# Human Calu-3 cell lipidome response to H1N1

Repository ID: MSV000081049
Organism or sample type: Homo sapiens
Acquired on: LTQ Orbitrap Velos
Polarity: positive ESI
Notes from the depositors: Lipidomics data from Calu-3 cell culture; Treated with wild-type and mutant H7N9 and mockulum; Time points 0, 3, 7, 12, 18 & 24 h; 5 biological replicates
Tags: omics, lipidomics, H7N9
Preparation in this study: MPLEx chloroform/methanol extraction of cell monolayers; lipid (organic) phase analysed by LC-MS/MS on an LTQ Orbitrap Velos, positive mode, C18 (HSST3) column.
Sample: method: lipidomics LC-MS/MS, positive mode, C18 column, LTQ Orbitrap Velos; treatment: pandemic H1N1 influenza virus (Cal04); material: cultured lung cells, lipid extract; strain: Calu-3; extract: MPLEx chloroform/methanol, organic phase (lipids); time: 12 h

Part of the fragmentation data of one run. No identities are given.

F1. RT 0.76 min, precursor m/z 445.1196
    [430.207, 38]
    [429.072, 1000]
    [427.934, 98]
    [426.917, 183]
    [404.775, 20]
    [400.818, 49]
    [396.721, 21]
    [384.888, 36]
    [340.984, 60]
    [219.160, 20]

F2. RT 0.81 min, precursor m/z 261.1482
    [244.020, 208]
    [243.142, 1000]
    [225.177, 88]
    [219.913, 282]
    [219.143, 102]
    [217.896, 217]
    [216.898, 786]
    [205.176, 118]
    [191.127, 103]
    [137.987, 85]

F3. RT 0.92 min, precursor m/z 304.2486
    [289.308, 154]
    [288.309, 273]
    [287.086, 1000]
    [285.907, 248]
    [262.891, 164]
    [260.917, 214]
    [260.084, 198]
    [177.130, 167]
    [173.117, 146]
    [113.131, 229]

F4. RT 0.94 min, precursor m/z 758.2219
    [741.375, 110]
    [740.639, 207]
    [739.885, 158]
    [697.996, 98]
    [503.119, 1000]
    [429.040, 472]
    [415.075, 71]
    [354.987, 152]
    [340.949, 150]
    [280.948, 829]

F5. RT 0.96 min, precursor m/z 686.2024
    [668.886, 305]
    [667.805, 131]
    [626.854, 86]
    [431.039, 1000]
    [430.136, 479]
    [429.146, 449]
    [357.090, 146]
    [356.180, 83]
    [355.091, 124]
    [341.008, 174]

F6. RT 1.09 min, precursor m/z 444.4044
    [429.094, 256]
    [427.282, 1000]
    [403.203, 234]
    [402.270, 186]
    [400.925, 417]
    [398.841, 448]
    [396.961, 194]
    [384.951, 215]
    [384.119, 228]
    [374.085, 243]

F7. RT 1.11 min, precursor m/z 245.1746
    [228.157, 297]
    [227.100, 1000]
    [215.080, 213]
    [202.975, 298]
    [200.896, 262]
    [187.016, 145]
    [185.115, 248]
    [171.001, 323]
    [149.018, 132]
    [133.007, 134]

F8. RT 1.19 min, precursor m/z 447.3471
    [430.960, 245]
    [429.942, 102]
    [428.919, 141]
    [402.774, 50]
    [307.111, 444]
    [289.161, 1000]
    [288.180, 90]
    [148.921, 88]
    [141.005, 778]
    [99.074, 102]

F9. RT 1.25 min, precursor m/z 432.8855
    [415.372, 42]
    [322.846, 830]
    [320.867, 1000]
    [318.836, 153]
    [210.888, 85]
    [208.959, 74]

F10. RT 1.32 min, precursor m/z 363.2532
    [345.901, 71]
    [344.849, 228]
    [319.908, 29]
    [304.762, 21]
    [303.099, 29]
    [265.146, 211]
    [247.023, 1000]
    [149.005, 219]
    [99.061, 243]

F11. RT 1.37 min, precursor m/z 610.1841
    [400.984, 236]
    [355.070, 980]
    [344.976, 146]
    [299.061, 430]
    [285.009, 1000]
    [281.051, 363]
    [266.999, 135]
    [239.094, 244]
    [221.084, 584]
    [149.045, 491]

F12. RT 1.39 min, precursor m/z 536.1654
    [415.036, 509]
    [359.028, 146]
    [344.976, 201]
    [341.018, 136]
    [299.061, 1000]
    [281.051, 875]
    [223.064, 110]
    [221.084, 149]
    [167.055, 124]
    [149.045, 602]

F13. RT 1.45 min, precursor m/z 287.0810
    [270.255, 35]
    [269.160, 144]
    [259.902, 30]
    [245.129, 36]
    [241.106, 24]
    [231.017, 24]
    [228.035, 29]
    [224.982, 36]
    [176.997, 1000]

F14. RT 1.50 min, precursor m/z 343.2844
    [325.842, 76]
    [325.028, 192]
    [301.852, 79]
    [299.005, 110]
    [282.999, 65]
    [243.034, 284]
    [240.187, 188]
    [231.077, 1000]
    [118.959, 440]
    [101.129, 158]

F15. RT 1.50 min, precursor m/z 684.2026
    [429.088, 402]
    [359.028, 1000]
    [355.070, 775]
    [341.018, 732]
    [299.062, 163]
    [285.010, 207]
    [239.094, 216]
    [225.043, 286]
    [221.084, 458]
    [149.045, 381]

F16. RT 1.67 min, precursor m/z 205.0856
    [187.155, 1000]
    [169.207, 72]
    [164.026, 371]
    [158.925, 136]
    [152.065, 92]
    [149.144, 623]
    [133.072, 85]
    [125.169, 57]
    [109.094, 128]
    [57.039, 57]

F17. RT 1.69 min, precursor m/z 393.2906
    [375.034, 457]
    [332.989, 158]
    [281.110, 1000]
    [280.111, 809]
    [263.143, 211]
    [262.230, 209]
    [151.013, 270]
    [150.026, 531]
    [148.964, 628]
    [113.144, 242]

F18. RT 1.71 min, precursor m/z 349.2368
    [331.148, 765]
    [307.684, 87]
    [286.893, 132]
    [265.061, 110]
    [251.031, 132]
    [247.064, 611]
    [233.099, 1000]
    [231.109, 91]
    [148.984, 266]
    [99.073, 179]

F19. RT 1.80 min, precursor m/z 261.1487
    [243.092, 1000]
    [233.137, 171]
    [220.023, 347]
    [218.904, 226]
    [216.906, 994]
    [215.182, 189]
    [205.142, 208]
    [201.041, 184]
    [175.127, 136]
    [155.079, 218]

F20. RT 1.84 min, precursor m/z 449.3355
    [433.049, 586]
    [432.033, 1000]
    [431.271, 924]
    [430.423, 491]
    [404.975, 333]
    [388.826, 254]
    [308.275, 206]
    [291.137, 440]
    [290.235, 378]
    [109.091, 207]

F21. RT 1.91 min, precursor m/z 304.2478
    [287.100, 1000]
    [285.992, 257]
    [263.091, 109]
    [261.909, 82]
    [259.951, 123]
    [243.778, 117]
    [205.953, 92]
    [185.135, 79]
    [155.049, 100]
    [112.975, 69]

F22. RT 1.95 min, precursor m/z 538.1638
    [521.115, 1000]
    [519.861, 103]
    [505.144, 343]
    [504.115, 22]
    [494.924, 23]
    [478.730, 26]
    [477.800, 21]
    [282.998, 99]
    [282.086, 46]
    [281.083, 90]

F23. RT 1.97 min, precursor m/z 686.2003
    [669.078, 101]
    [668.038, 195]
    [642.062, 117]
    [625.928, 124]
    [431.095, 1000]
    [430.105, 333]
    [429.063, 354]
    [357.100, 163]
    [355.082, 155]
    [341.077, 136]

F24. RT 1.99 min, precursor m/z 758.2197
    [741.003, 179]
    [740.191, 133]
    [713.229, 64]
    [651.340, 66]
    [503.064, 1000]
    [429.141, 538]
    [415.046, 135]
    [355.079, 107]
    [341.049, 260]
    [280.987, 816]

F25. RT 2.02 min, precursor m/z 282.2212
    [265.246, 1000]
    [264.279, 940]
    [253.043, 71]
    [247.260, 471]
    [239.941, 144]
    [237.988, 98]
    [236.211, 102]
    [208.183, 71]
    [191.224, 78]
    [170.085, 79]

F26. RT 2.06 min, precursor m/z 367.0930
    [350.015, 44]
    [349.133, 107]
    [340.024, 392]
    [322.876, 21]
    [309.023, 1000]
    [233.192, 28]
    [175.100, 52]

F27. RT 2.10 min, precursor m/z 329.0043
    [262.292, 25]
    [256.078, 28]
    [230.029, 22]
    [226.883, 27]
    [209.096, 94]
    [187.111, 51]
    [176.988, 99]
    [174.992, 224]
    [98.984, 1000]
    [97.010, 27]

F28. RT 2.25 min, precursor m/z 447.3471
    [431.109, 242]
    [430.093, 94]
    [429.363, 50]
    [428.660, 73]
    [307.220, 429]
    [289.051, 1000]
    [149.012, 49]
    [141.073, 704]
    [99.136, 119]
    [85.110, 118]

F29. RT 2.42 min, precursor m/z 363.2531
    [346.136, 63]
    [345.020, 140]
    [303.100, 37]
    [282.884, 20]
    [265.094, 193]
    [247.032, 1000]
    [148.989, 181]
    [99.126, 199]

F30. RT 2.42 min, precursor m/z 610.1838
    [400.984, 244]
    [355.070, 1000]
    [344.976, 145]
    [299.062, 427]
    [285.010, 979]
    [281.051, 367]
    [266.999, 180]
    [239.095, 269]
    [221.084, 637]
    [149.045, 483]

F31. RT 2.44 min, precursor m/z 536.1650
    [415.037, 524]
    [359.028, 176]
    [344.977, 272]
    [341.017, 107]
    [299.062, 1000]
    [281.051, 865]
    [223.063, 104]
    [221.084, 147]
    [167.055, 124]
    [149.045, 605]

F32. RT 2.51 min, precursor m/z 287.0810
    [270.340, 31]
    [269.159, 374]
    [245.078, 24]
    [243.155, 85]
    [241.227, 36]
    [224.993, 52]
    [215.034, 57]
    [205.089, 24]
    [187.135, 29]
    [177.012, 1000]

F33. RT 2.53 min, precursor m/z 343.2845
    [326.050, 190]
    [325.075, 1000]
    [315.181, 326]
    [311.228, 258]
    [299.130, 248]
    [298.257, 178]
    [243.070, 474]
    [240.207, 404]
    [231.130, 409]
    [119.021, 235]

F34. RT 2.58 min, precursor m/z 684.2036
    [359.028, 1000]
    [355.069, 267]
    [341.018, 861]
    [299.061, 213]
    [285.009, 414]
    [281.050, 213]
    [239.095, 177]
    [225.042, 419]
    [221.084, 459]
    [149.045, 593]

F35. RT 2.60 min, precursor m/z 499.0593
    [380.109, 104]
    [370.123, 236]
    [366.021, 1000]
    [338.026, 471]
    [331.129, 158]
    [226.178, 91]
    [213.051, 112]
    [164.921, 202]
    [160.060, 178]
    [114.091, 127]

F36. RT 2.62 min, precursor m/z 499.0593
    [481.105, 1000]
    [455.117, 745]
    [443.290, 508]
    [417.223, 283]
    [403.262, 280]
    [398.135, 261]
    [397.293, 323]
    [387.056, 269]
    [380.213, 384]
    [311.104, 434]

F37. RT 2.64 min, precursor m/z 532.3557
    [532.354, 60]
    [487.297, 301]
    [431.234, 853]
    [375.172, 1000]
    [319.109, 43]

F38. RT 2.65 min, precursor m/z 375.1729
    [375.172, 218]
    [319.109, 878]
    [263.047, 1000]

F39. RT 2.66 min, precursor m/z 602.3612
    [585.515, 208]
    [584.495, 398]
    [567.429, 125]
    [566.720, 100]
    [557.449, 70]
    [539.384, 124]
    [487.329, 1000]
    [431.324, 70]
    [414.224, 149]
    [407.351, 47]

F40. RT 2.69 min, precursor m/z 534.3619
    [489.303, 46]
    [433.240, 340]
    [432.237, 137]
    [431.237, 24]
    [377.178, 1000]
    [376.175, 764]
    [375.173, 161]
    [321.114, 94]
    [320.112, 119]
    [319.110, 46]

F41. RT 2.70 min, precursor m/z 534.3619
    [489.898, 34]
    [489.275, 1000]
    [488.385, 210]
    [433.237, 185]
    [432.234, 78]

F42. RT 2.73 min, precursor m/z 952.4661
    [943.575, 598]
    [941.328, 282]
    [935.423, 1000]
    [934.432, 797]
    [912.122, 281]
    [895.129, 245]
    [892.601, 266]
    [889.581, 409]
    [805.474, 264]
    [798.649, 272]

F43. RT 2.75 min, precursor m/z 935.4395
    [918.380, 25]
    [917.693, 24]
    [879.408, 26]
    [487.307, 1000]
    [449.228, 27]
    [431.221, 441]
    [393.168, 39]
    [375.153, 439]
    [319.152, 65]

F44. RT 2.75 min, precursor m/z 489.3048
    [433.241, 123]
    [432.239, 31]
    [393.075, 30]
    [377.178, 1000]
    [376.175, 657]
    [375.176, 100]
    [321.115, 200]
    [320.112, 184]
    [319.107, 80]
    [263.039, 21]

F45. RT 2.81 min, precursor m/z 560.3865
    [552.068, 209]
    [551.434, 292]
    [543.366, 1000]
    [542.345, 444]
    [514.515, 169]
    [505.173, 569]
    [504.298, 240]
    [497.397, 204]
    [487.345, 829]
    [461.944, 161]

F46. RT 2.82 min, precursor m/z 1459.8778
    [1441.818, 1000]
    [1439.126, 576]
    [1428.615, 467]
    [1415.219, 205]
    [1410.660, 185]
    [1396.058, 214]
    [1394.311, 458]
    [1382.391, 672]
    [1223.650, 165]
    [405.378, 165]

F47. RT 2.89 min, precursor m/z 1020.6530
    [1014.996, 446]
    [889.751, 437]
    [534.080, 596]
    [533.077, 1000]
    [429.208, 363]
    [391.298, 365]
    [384.008, 399]
    [375.156, 441]
    [273.120, 413]
    [129.962, 379]

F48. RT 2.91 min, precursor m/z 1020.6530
    [1015.547, 123]
    [1003.394, 199]
    [1002.329, 1000]
    [989.869, 127]
    [985.615, 175]
    [977.010, 181]
    [965.505, 225]
    [958.604, 164]
    [534.065, 147]
    [533.169, 239]

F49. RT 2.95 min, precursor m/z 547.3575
    [542.229, 123]
    [529.468, 312]
    [522.153, 96]
    [503.801, 84]
    [487.412, 1000]
    [484.365, 171]
    [462.205, 81]
    [457.348, 122]
    [341.200, 190]
    [295.206, 260]

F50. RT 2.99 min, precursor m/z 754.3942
    [737.563, 244]
    [736.573, 382]
    [735.661, 1000]
    [730.742, 125]
    [725.291, 171]
    [717.870, 155]
    [694.238, 162]
    [667.507, 141]
    [581.608, 123]
    [503.008, 170]

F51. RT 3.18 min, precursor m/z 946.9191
    [933.612, 159]
    [930.400, 328]
    [914.973, 783]
    [906.894, 146]
    [906.248, 448]
    [865.507, 243]
    [864.856, 1000]
    [798.916, 265]
    [783.030, 965]
    [597.574, 151]

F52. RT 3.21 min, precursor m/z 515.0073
    [268.998, 502]
    [186.995, 1000]
    [104.992, 340]

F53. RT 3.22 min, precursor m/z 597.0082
    [574.952, 55]
    [568.008, 24]
    [553.040, 297]
    [539.086, 66]
    [531.271, 25]
    [514.974, 1000]
    [513.736, 22]
    [432.990, 502]

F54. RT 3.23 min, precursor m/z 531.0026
    [508.912, 20]
    [487.778, 20]
    [486.962, 1000]
    [472.943, 200]
    [448.947, 93]
    [366.962, 42]

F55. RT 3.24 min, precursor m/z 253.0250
    [235.093, 168]
    [217.213, 36]
    [209.024, 33]
    [195.963, 26]
    [192.962, 78]
    [186.946, 254]
    [170.926, 1000]
    [157.017, 26]
    [104.996, 69]

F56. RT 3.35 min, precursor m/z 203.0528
    [203.052, 1000]
    [161.097, 28]
    [154.839, 13]
    [150.040, 59]
    [147.081, 11]
    [128.953, 156]
    [116.053, 38]

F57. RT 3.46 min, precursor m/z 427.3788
    [348.070, 204]
    [274.910, 47]
    [269.211, 90]
    [164.922, 44]
    [147.065, 64]
    [136.062, 1000]
    [129.055, 622]
    [128.953, 135]
    [111.044, 785]
    [101.060, 323]

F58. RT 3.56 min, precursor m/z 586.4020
    [578.259, 42]
    [575.019, 69]
    [569.424, 39]
    [568.634, 48]
    [567.823, 81]
    [526.208, 40]
    [501.232, 44]
    [487.319, 1000]
    [431.283, 193]
    [421.040, 59]

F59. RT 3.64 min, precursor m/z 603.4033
    [587.365, 823]
    [586.101, 246]
    [559.870, 160]
    [546.367, 1000]
    [545.309, 153]
    [532.153, 104]
    [505.347, 364]
    [473.226, 159]
    [430.204, 109]
    [417.063, 150]

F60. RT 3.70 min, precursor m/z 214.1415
    [197.232, 430]
    [196.036, 618]
    [185.867, 99]
    [182.105, 111]
    [157.974, 1000]
    [156.119, 224]
    [144.003, 229]
    [143.186, 211]
    [142.119, 152]
    [114.088, 130]

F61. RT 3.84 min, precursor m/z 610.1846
    [418.994, 67]
    [415.036, 89]
    [400.984, 114]
    [355.070, 1000]
    [299.062, 169]
    [285.009, 242]
    [281.051, 146]
    [239.095, 132]
    [221.084, 287]
    [149.045, 181]

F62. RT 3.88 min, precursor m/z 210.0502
    [193.120, 272]
    [192.152, 1000]
    [178.052, 95]
    [168.091, 119]
    [167.132, 77]
    [164.123, 281]
    [150.178, 67]
    [136.979, 130]
    [128.098, 72]
    [86.115, 75]

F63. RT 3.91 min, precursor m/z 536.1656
    [415.036, 157]
    [359.028, 127]
    [344.977, 369]
    [341.017, 84]
    [326.966, 106]
    [299.061, 1000]
    [281.051, 934]
    [221.084, 128]
    [167.055, 147]
    [149.045, 779]

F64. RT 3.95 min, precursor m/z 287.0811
    [270.038, 48]
    [269.112, 294]
    [255.053, 288]
    [243.099, 165]
    [228.170, 65]
    [226.984, 479]
    [199.132, 37]
    [196.030, 71]
    [184.221, 78]
    [177.073, 1000]

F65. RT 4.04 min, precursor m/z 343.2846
    [278.988, 287]
    [255.120, 770]
    [240.985, 713]
    [240.233, 1000]
    [181.083, 422]
    [142.848, 247]

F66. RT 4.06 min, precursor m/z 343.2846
    [326.063, 129]
    [325.132, 578]
    [315.205, 88]
    [284.972, 242]
    [255.128, 356]
    [243.095, 300]
    [240.232, 182]
    [231.050, 1000]
    [213.090, 155]
    [119.027, 135]

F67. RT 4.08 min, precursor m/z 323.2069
    [305.140, 828]
    [286.993, 82]
    [265.188, 423]
    [253.043, 90]
    [247.121, 995]
    [210.932, 189]
    [207.123, 282]
    [189.076, 1000]
    [131.039, 610]
    [113.072, 358]

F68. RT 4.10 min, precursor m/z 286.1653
    [269.213, 251]
    [268.197, 220]
    [254.080, 45]
    [244.194, 27]
    [242.111, 1000]
    [200.077, 24]
    [198.119, 116]
    [168.153, 76]
    [154.061, 223]
    [142.097, 30]

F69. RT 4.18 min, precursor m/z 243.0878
    [243.088, 76]
    [226.210, 1000]
    [225.124, 557]
    [211.139, 236]
    [207.160, 98]
    [199.076, 888]
    [198.082, 171]
    [197.203, 92]
    [141.087, 70]
    [127.167, 92]

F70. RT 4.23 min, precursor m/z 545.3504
    [528.271, 721]
    [527.247, 1000]
    [510.259, 228]
    [501.886, 332]
    [500.853, 269]
    [485.136, 370]
    [482.966, 156]
    [415.038, 173]
    [406.272, 173]
    [405.374, 177]

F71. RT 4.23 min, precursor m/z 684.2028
    [429.089, 350]
    [359.028, 1000]
    [355.070, 690]
    [341.018, 722]
    [299.060, 114]
    [285.010, 201]
    [281.050, 144]
    [225.042, 337]
    [221.084, 452]
    [149.045, 331]

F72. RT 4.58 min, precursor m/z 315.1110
    [298.171, 216]
    [297.027, 1000]
    [288.186, 77]
    [280.168, 139]
    [269.157, 220]
    [257.181, 209]
    [255.114, 113]
    [227.095, 103]
    [213.089, 95]
    [117.108, 283]

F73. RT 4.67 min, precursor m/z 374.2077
    [358.096, 22]
    [357.074, 396]
    [356.145, 815]
    [339.113, 23]
    [316.052, 22]
    [304.072, 1000]
    [286.085, 261]

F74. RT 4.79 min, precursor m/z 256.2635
    [239.060, 318]
    [238.109, 244]
    [221.150, 32]
    [215.864, 42]
    [214.895, 24]
    [213.974, 46]
    [210.153, 21]
    [159.908, 23]
    [158.979, 1000]
    [131.102, 44]

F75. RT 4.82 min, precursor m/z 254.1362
    [254.133, 1000]
    [236.199, 82]
    [236.163, 109]
    [195.185, 244]
    [191.086, 110]
    [157.948, 59]
    [152.052, 56]
    [150.055, 90]
    [128.954, 95]
    [105.034, 156]

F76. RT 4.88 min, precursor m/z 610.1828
    [418.996, 59]
    [415.037, 98]
    [400.985, 114]
    [355.070, 1000]
    [299.062, 163]
    [285.009, 276]
    [281.051, 147]
    [239.095, 125]
    [221.084, 259]
    [149.045, 171]

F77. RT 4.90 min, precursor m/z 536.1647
    [415.036, 530]
    [359.028, 173]
    [344.976, 248]
    [341.017, 110]
    [299.061, 1000]
    [281.051, 887]
    [223.064, 113]
    [221.084, 131]
    [167.055, 129]
    [149.045, 683]

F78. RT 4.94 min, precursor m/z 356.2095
    [339.127, 175]
    [338.082, 91]
    [320.182, 60]
    [314.799, 26]
    [312.285, 24]
    [297.093, 46]
    [286.048, 1000]
    [274.161, 74]
    [250.114, 421]
    [100.124, 23]

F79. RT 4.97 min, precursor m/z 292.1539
    [275.147, 328]
    [274.076, 449]
    [263.197, 79]
    [260.128, 140]
    [257.108, 147]
    [250.168, 113]
    [248.004, 128]
    [233.133, 105]
    [165.104, 87]
    [124.062, 1000]

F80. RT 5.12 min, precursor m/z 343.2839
    [326.213, 154]
    [325.065, 644]
    [283.062, 231]
    [269.069, 106]
    [243.053, 478]
    [240.213, 522]
    [231.006, 1000]
    [223.202, 112]
    [119.040, 356]
    [101.096, 202]

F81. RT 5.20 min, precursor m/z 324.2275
    [307.221, 78]
    [306.175, 208]
    [280.269, 46]
    [264.961, 32]
    [263.934, 39]
    [256.119, 204]
    [254.108, 1000]
    [212.129, 826]
    [210.162, 182]
    [186.104, 96]

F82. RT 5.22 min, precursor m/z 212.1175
    [195.131, 316]
    [194.103, 1000]
    [184.180, 164]
    [170.158, 94]
    [166.187, 164]
    [153.143, 107]
    [142.141, 158]
    [140.101, 118]
    [128.088, 62]
    [96.132, 48]

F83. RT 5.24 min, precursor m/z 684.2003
    [400.983, 161]
    [359.028, 1000]
    [355.069, 301]
    [341.017, 671]
    [299.061, 210]
    [285.009, 420]
    [239.094, 175]
    [225.042, 454]
    [221.084, 435]
    [149.045, 656]

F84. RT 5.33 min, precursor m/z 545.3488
    [537.498, 312]
    [527.843, 553]
    [527.010, 1000]
    [510.081, 261]
    [502.049, 336]
    [500.926, 358]
    [485.793, 204]
    [484.872, 565]
    [459.823, 268]
    [418.891, 191]

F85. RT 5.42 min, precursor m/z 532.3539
    [515.269, 231]
    [514.177, 133]
    [503.186, 63]
    [497.228, 58]
    [489.182, 61]
    [487.257, 1000]
    [472.314, 145]
    [461.153, 116]
    [431.165, 320]
    [291.154, 57]

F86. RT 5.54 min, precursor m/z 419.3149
    [402.174, 105]
    [401.229, 193]
    [387.166, 40]
    [375.858, 34]
    [361.058, 43]
    [358.927, 50]
    [293.190, 447]
    [275.023, 1000]
    [149.024, 108]
    [127.061, 434]

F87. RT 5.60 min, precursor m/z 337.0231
    [320.209, 85]
    [319.220, 1000]
    [309.093, 124]
    [305.214, 104]
    [301.164, 107]
    [295.205, 96]
    [293.833, 115]
    [279.192, 139]
    [277.046, 85]
    [162.975, 136]

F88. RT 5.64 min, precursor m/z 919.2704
    [901.818, 121]
    [900.930, 316]
    [883.388, 93]
    [880.432, 109]
    [877.222, 127]
    [860.942, 143]
    [833.973, 180]
    [832.743, 85]
    [831.765, 100]
    [471.206, 1000]

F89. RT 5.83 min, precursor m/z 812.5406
    [803.471, 86]
    [794.486, 164]
    [727.193, 81]
    [725.539, 1000]
    [724.424, 63]
    [714.614, 457]
    [627.638, 377]
    [605.589, 664]
    [530.731, 53]
    [207.963, 749]

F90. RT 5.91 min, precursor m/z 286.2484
    [269.171, 1000]
    [268.208, 528]
    [254.292, 95]
    [251.239, 238]
    [250.298, 145]
    [241.074, 63]
    [240.280, 116]
    [222.961, 95]
    [221.853, 67]
    [175.987, 91]

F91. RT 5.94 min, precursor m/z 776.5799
    [763.897, 90]
    [761.201, 82]
    [760.433, 148]
    [759.601, 190]
    [758.546, 196]
    [732.889, 95]
    [678.490, 150]
    [591.680, 1000]
    [573.514, 77]
    [472.289, 101]

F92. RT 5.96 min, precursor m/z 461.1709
    [461.171, 90]
    [407.160, 43]
    [331.109, 283]
    [300.181, 39]
    [291.078, 798]
    [273.067, 129]
    [245.072, 789]
    [201.046, 58]
    [129.055, 156]
    [113.060, 1000]

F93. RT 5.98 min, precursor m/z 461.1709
    [443.080, 284]
    [401.095, 138]
    [389.233, 537]
    [376.016, 159]
    [331.104, 480]
    [300.288, 94]
    [291.019, 876]
    [273.014, 470]
    [245.102, 181]
    [113.012, 1000]

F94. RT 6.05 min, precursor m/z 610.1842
    [418.995, 51]
    [415.035, 89]
    [400.984, 127]
    [355.070, 1000]
    [299.062, 175]
    [285.009, 277]
    [281.051, 164]
    [239.095, 101]
    [221.084, 268]
    [149.045, 160]

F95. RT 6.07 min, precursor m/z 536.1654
    [415.037, 510]
    [359.028, 145]
    [344.977, 252]
    [341.017, 115]
    [299.061, 1000]
    [281.051, 911]
    [223.063, 107]
    [221.085, 145]
    [167.055, 133]
    [149.045, 643]

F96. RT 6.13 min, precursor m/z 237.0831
    [219.074, 503]
    [209.071, 191]
    [194.982, 1000]
    [193.074, 70]
    [191.014, 217]
    [179.191, 21]
    [177.140, 36]
    [167.123, 21]
    [161.121, 20]
    [135.050, 21]

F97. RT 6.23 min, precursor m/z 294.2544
    [277.088, 75]
    [276.209, 79]
    [224.129, 1000]
    [195.076, 71]
    [154.041, 200]

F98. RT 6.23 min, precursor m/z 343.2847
    [328.094, 1000]
    [313.070, 368]
    [299.091, 279]
    [282.089, 477]
    [275.104, 212]
    [258.052, 259]
    [240.232, 393]
    [143.011, 336]
    [105.034, 775]
    [98.984, 326]

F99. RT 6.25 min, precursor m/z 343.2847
    [326.264, 202]
    [325.177, 722]
    [299.012, 118]
    [287.138, 117]
    [283.098, 150]
    [275.086, 129]
    [243.020, 1000]
    [240.216, 127]
    [231.111, 243]
    [119.104, 112]

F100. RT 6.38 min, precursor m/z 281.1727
    [263.141, 1000]
    [253.208, 161]
    [245.189, 108]
    [239.038, 109]
    [235.166, 194]
    [222.975, 195]
    [182.135, 105]
    [161.053, 52]
    [159.073, 61]
    [105.105, 74]

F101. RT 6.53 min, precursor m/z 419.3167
    [419.311, 97]
    [402.264, 226]
    [401.199, 298]
    [374.765, 75]
    [358.857, 70]
    [293.139, 449]
    [275.105, 1000]
    [274.175, 61]
    [148.953, 122]
    [127.052, 595]

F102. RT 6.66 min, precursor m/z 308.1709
    [290.206, 45]
    [290.176, 57]
    [266.989, 208]
    [247.073, 1000]
    [238.157, 57]
    [238.080, 617]
    [224.979, 48]
    [188.032, 58]
    [168.077, 66]
    [105.034, 111]

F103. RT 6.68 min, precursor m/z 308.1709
    [291.188, 74]
    [290.201, 166]
    [272.229, 33]
    [267.025, 25]
    [248.044, 35]
    [247.026, 1000]
    [238.077, 133]
    [226.149, 20]
    [188.030, 66]

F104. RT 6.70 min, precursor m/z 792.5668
    [775.474, 220]
    [774.504, 1000]
    [732.296, 255]
    [705.522, 611]
    [694.709, 504]
    [689.999, 291]
    [607.581, 910]
    [606.713, 275]
    [605.738, 319]
    [601.433, 229]

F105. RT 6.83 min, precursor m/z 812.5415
    [808.597, 39]
    [794.589, 164]
    [725.586, 1000]
    [714.612, 383]
    [627.464, 572]
    [605.606, 682]
    [604.972, 40]
    [527.367, 33]
    [454.213, 62]
    [207.956, 576]

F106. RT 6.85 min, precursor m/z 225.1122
    [209.063, 100]
    [208.109, 69]
    [207.119, 1000]
    [189.229, 276]
    [155.036, 48]
    [153.075, 217]
    [123.110, 108]
    [109.099, 72]
    [107.132, 83]
    [105.063, 210]

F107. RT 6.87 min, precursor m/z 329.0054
    [311.139, 99]
    [296.867, 27]
    [283.224, 26]
    [271.069, 22]
    [252.968, 1000]
    [250.951, 429]
    [209.031, 24]
    [187.160, 20]
    [176.948, 63]
    [174.955, 85]

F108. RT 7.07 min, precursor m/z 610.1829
    [418.994, 45]
    [415.036, 101]
    [400.984, 105]
    [355.070, 1000]
    [299.061, 166]
    [285.009, 287]
    [281.051, 156]
    [239.095, 106]
    [221.084, 293]
    [149.045, 181]

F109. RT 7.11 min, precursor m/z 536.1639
    [415.036, 520]
    [359.028, 151]
    [344.976, 241]
    [341.016, 115]
    [299.061, 1000]
    [281.051, 909]
    [223.063, 120]
    [221.084, 126]
    [167.055, 130]
    [149.045, 612]

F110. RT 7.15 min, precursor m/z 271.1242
    [262.152, 173]
    [254.219, 238]
    [253.115, 1000]
    [243.105, 284]
    [240.255, 162]
    [239.199, 140]
    [235.219, 388]
    [230.088, 208]
    [215.023, 213]
    [179.095, 137]

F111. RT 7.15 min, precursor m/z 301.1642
    [283.080, 111]
    [260.711, 45]
    [245.193, 46]
    [244.997, 1000]
    [240.232, 591]
    [194.020, 50]
    [191.045, 73]
    [187.113, 60]
    [164.921, 59]
    [147.021, 74]

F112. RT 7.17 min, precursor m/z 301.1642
    [283.178, 1000]
    [273.325, 275]
    [265.220, 186]
    [259.153, 242]
    [257.187, 151]
    [255.155, 315]
    [245.049, 867]
    [243.063, 180]
    [241.165, 154]
    [240.227, 529]

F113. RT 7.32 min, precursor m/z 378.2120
    [361.735, 107]
    [361.066, 607]
    [360.097, 1000]
    [350.263, 120]
    [342.110, 150]
    [322.152, 117]
    [318.032, 283]
    [315.160, 152]
    [292.944, 106]
    [97.111, 85]

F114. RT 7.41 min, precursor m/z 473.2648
    [473.266, 1000]
    [464.967, 397]
    [456.067, 513]
    [455.215, 651]
    [438.354, 191]
    [428.976, 218]
    [415.330, 363]
    [413.250, 244]
    [399.175, 171]
    [389.113, 182]

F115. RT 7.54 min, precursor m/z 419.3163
    [401.993, 136]
    [401.146, 230]
    [359.019, 96]
    [301.040, 125]
    [293.103, 442]
    [275.095, 1000]
    [244.970, 70]
    [148.903, 88]
    [127.061, 405]
    [85.071, 89]

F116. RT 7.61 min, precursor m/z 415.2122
    [397.156, 182]
    [354.194, 52]
    [295.012, 337]
    [293.018, 38]
    [279.137, 141]
    [277.051, 83]
    [246.995, 47]
    [133.004, 65]
    [126.928, 61]
    [119.002, 1000]

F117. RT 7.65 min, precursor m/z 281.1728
    [263.191, 1000]
    [253.248, 69]
    [249.144, 47]
    [245.237, 186]
    [239.205, 66]
    [235.194, 98]
    [223.025, 69]
    [221.215, 51]
    [203.069, 56]
    [160.972, 110]

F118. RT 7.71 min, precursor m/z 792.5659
    [775.668, 309]
    [774.282, 452]
    [756.427, 245]
    [733.377, 120]
    [705.559, 420]
    [694.598, 635]
    [607.636, 1000]
    [606.595, 246]
    [605.672, 298]
    [517.112, 140]
